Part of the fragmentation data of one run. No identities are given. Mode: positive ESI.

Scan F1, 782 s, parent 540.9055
strong (>30%): 200.9517
medium (5-30%): 123.0411 158.9606 539.2698 235.1297 336.9264 64.9771 179.0690 90.9754 201.9513 311.2981 284.3002 351.1787 193.0799 225.0705
weak (<5%): 256.2618 295.1445 311.1484 184.8875 409.2005 179.1013 297.1268 337.1613 177.0851 309.1287 331.1473

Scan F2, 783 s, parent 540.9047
strong (>30%): 200.9522
medium (5-30%): 64.9775 123.0427 237.1080 195.0995 226.9528 221.1116 201.9578
weak (<5%): 235.1309 90.9764 249.1081 351.1724 311.2892 285.2986 189.0557 407.1585

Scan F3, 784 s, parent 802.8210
strong (>30%): 226.9504
medium (5-30%): 362.9245 336.9284 200.9485 430.9142 158.9655 394.8867 90.9765 566.8812 462.8963 123.0396 463.9013 201.0643 327.1364 472.9038 555.4937 214.9015 279.1540 283.1074 216.9275 514.8870 739.6775

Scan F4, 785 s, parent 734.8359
strong (>30%): 226.9509 362.9266
medium (5-30%): 158.9641 200.9528 430.9106 90.9762 283.1125 311.1420 394.8852 294.9358 352.9051 624.8680

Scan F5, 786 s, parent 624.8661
strong (>30%): 622.0280
medium (5-30%): 623.0363 540.0038 226.9507 200.9517 477.9846 216.9252
weak (<5%): 158.9632 558.0201 218.9175 331.9547 393.9688 455.9946 352.9051 415.9782 475.9996 125.9948 541.0142 267.1198 277.1044 420.8807 353.0463 253.1025 137.0567 478.9807 64.9778 295.1642

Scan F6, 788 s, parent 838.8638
strong (>30%): 226.9507 430.9122 362.9255
medium (5-30%): 498.9014 566.8878 294.9380 158.9630 431.9239 634.8832
weak (<5%): 702.8563 227.9525 90.9757 567.8871 200.9524 363.9247 228.9565 336.9257 216.9184 635.8929 378.9131 436.8854 499.9114 404.9153 368.8887 556.8617 432.9213 835.5306 472.8955 372.8282

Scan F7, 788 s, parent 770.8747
strong (>30%): 226.9506 362.9234
medium (5-30%): 430.9116 158.9641 294.9373 200.9524 227.9548 498.8983
weak (<5%): 90.9760 634.8820 228.9561 336.9270 363.9268 364.9293 174.9524 279.1565 431.9420 359.8871

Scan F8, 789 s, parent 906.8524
strong (>30%): 430.9134 226.9497 362.9265 498.9004
medium (5-30%): 566.8916 158.9632 634.8745 702.8623 200.9542 431.9120
weak (<5%): 294.9379 567.8903 336.9265 363.9316 404.9091 311.1464 432.9231 585.1942 582.8729 181.0806 744.8971 704.8710 378.9195

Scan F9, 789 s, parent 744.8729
strong (>30%): 336.9252 472.9003 404.9130 226.9514 540.8879
medium (5-30%): 200.9520 83.0604 608.8733 362.9256 609.8771 676.8756 473.9051 123.0405 541.8981
weak (<5%): 474.9064 741.6002 582.8711 741.3696 311.1441 228.9542 405.9342 337.9247 614.8152

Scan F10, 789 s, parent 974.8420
strong (>30%): 430.9132 226.9521 566.8883 362.9273 498.9025
medium (5-30%): 634.8780 702.8568 158.9618 294.9375 90.9754 200.9503 703.8738
weak (<5%): 309.1672 363.9284 404.9193 472.9103 336.9305 567.8848 636.8735 838.8644

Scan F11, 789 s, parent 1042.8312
strong (>30%): 226.9499 430.9133 498.9021 634.8808 566.8895 362.9228 702.8662
medium (5-30%): 770.8456 572.8531 635.8810 838.8340 90.9760 608.8697 567.8921 499.8891 200.9515 703.8611 906.8164 772.8587 708.8276 198.9551 158.9640 530.8742 844.7721 294.9451 369.1676

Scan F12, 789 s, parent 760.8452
strong (>30%): 226.9510 216.9216
medium (5-30%): 352.8987 158.9632 218.9174 336.9267 90.9744 362.9232 422.8725 420.8875 354.8918 294.9398 284.9104 200.9532 430.9091 80.9466 159.9626
weak (<5%): 404.9186 286.8987 757.3938 337.1722

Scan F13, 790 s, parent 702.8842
strong (>30%): 226.9509
medium (5-30%): 362.9250 158.9625 430.9128 294.9394 90.9750
weak (<5%): 227.9565 363.9301 200.9500 498.8977 228.9539 431.9107 432.9136

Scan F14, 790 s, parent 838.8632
strong (>30%): 226.9516 362.9249 430.9134
medium (5-30%): 498.9005 294.9392 566.8863 158.9640 363.9291 431.9200
weak (<5%): 567.8900 200.9519 227.9550 634.8707 432.9155 499.8972 226.9068 364.9316 352.8989 362.8832 702.8645 197.1139 228.9541 640.8283 336.9306 280.8978 295.0358 397.1759

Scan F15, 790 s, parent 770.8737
strong (>30%): 226.9507 362.9242
medium (5-30%): 430.9145 158.9630 90.9757 294.9365
weak (<5%): 200.9505 498.8975 566.8900 227.9551 216.9204 431.9180 404.9068 218.9210 364.9288 336.9248 197.0767 363.9286 253.1054 378.9074 504.8841 540.8884 228.9548

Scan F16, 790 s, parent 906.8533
strong (>30%): 430.9132 226.9518 362.9256 498.8980 566.8890
medium (5-30%): 634.8721 431.9141 158.9633 294.9395 770.8622 702.8661 432.9182
weak (<5%): 567.8977 500.9123 200.9527 363.9269 336.9250 227.9549 514.8915 734.8193 404.9198 635.8865 568.9556 334.9449 420.8846 364.9287 472.9027 608.8747

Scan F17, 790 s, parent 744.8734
strong (>30%): 336.9266 200.9512 404.9106 226.9519
medium (5-30%): 472.8986 83.0596 158.9619
weak (<5%): 540.8924 337.9247 268.9376 362.9274 469.2101 514.8883 263.1301 405.9092 430.9138 90.9754 123.0372 268.9688 159.0399 201.9542 171.0626 310.9560

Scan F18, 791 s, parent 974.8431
strong (>30%): 430.9118 226.9498 362.9254 566.8914 498.9016
medium (5-30%): 702.8658 634.8771 158.9632 431.9169 770.8440 838.8425 294.9432
weak (<5%): 404.9095 227.9551 572.8516 432.9123 446.8957 567.8842 123.0392 90.9744 198.9551 411.0203 912.7388 636.8738 499.9073 708.8221 209.0749

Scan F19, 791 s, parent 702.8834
strong (>30%): 226.9506
medium (5-30%): 362.9257 158.9630 430.9139 294.9373 227.9554 90.9771
weak (<5%): 123.0423 498.8997 566.8885 228.9552

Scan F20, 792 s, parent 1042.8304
strong (>30%): 430.9131 226.9509 566.8892 634.8764 702.8619 498.9004 362.9230
medium (5-30%): 770.8508 567.8844 158.9636 431.9172 336.9201 364.9308 770.8066 200.9478 692.8392 608.8593
weak (<5%): 327.1472 635.8818 216.9179 90.9729

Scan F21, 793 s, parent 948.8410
strong (>30%): 472.9003 540.8889 404.9149 226.9505 336.9281 608.8782
medium (5-30%): 676.8730 200.9486 430.9198 90.9759 362.9221 473.9075 541.8983 306.9041 744.8495 158.9628 854.8138
weak (<5%): 677.8604 566.8790 612.8023 227.9625

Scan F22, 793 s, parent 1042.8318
strong (>30%): 430.9126 498.9017 226.9513 362.9259 566.8878 634.8743 702.8630
medium (5-30%): 770.8522 635.8696 703.8602 567.8959 906.8203 200.9555 838.8393 636.8657 238.9844 472.8992 771.8514 294.9406 364.9286 432.9105 337.1605
weak (<5%): 499.9174

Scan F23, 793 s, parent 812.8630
strong (>30%): 336.9277 200.9509 226.9495 404.9130
medium (5-30%): 472.9017 540.8931 158.9640 362.9253 582.8776 430.9089 294.9419 337.9334 530.8582 90.9796 553.2543 365.1640 268.9423 473.9031
weak (<5%): 608.8640

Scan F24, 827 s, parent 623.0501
strong (>30%): 540.0068 558.0167 477.9897
medium (5-30%): 475.9940 393.9702 455.9879 415.9724 413.9764 541.0090 331.9548 457.9864 269.9366 351.9571
weak (<5%): 289.9442 333.9491 478.9933 125.9910 416.9612

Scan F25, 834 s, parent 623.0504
strong (>30%): 540.0068 477.9881 558.0155
medium (5-30%): 475.9922 455.9879 393.9702 415.9729 541.0097 413.9770 331.9544 457.9861 353.9576
weak (<5%): 351.9568

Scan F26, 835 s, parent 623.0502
strong (>30%): 540.0057 477.9897 558.0165
medium (5-30%): 393.9702 475.9938 455.9849 415.9744 413.9773 541.0089 331.9525 457.9810
weak (<5%): 395.9629 290.9286 353.9530 351.9606

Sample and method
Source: Homo sapiens
Instrument: maXis
Sample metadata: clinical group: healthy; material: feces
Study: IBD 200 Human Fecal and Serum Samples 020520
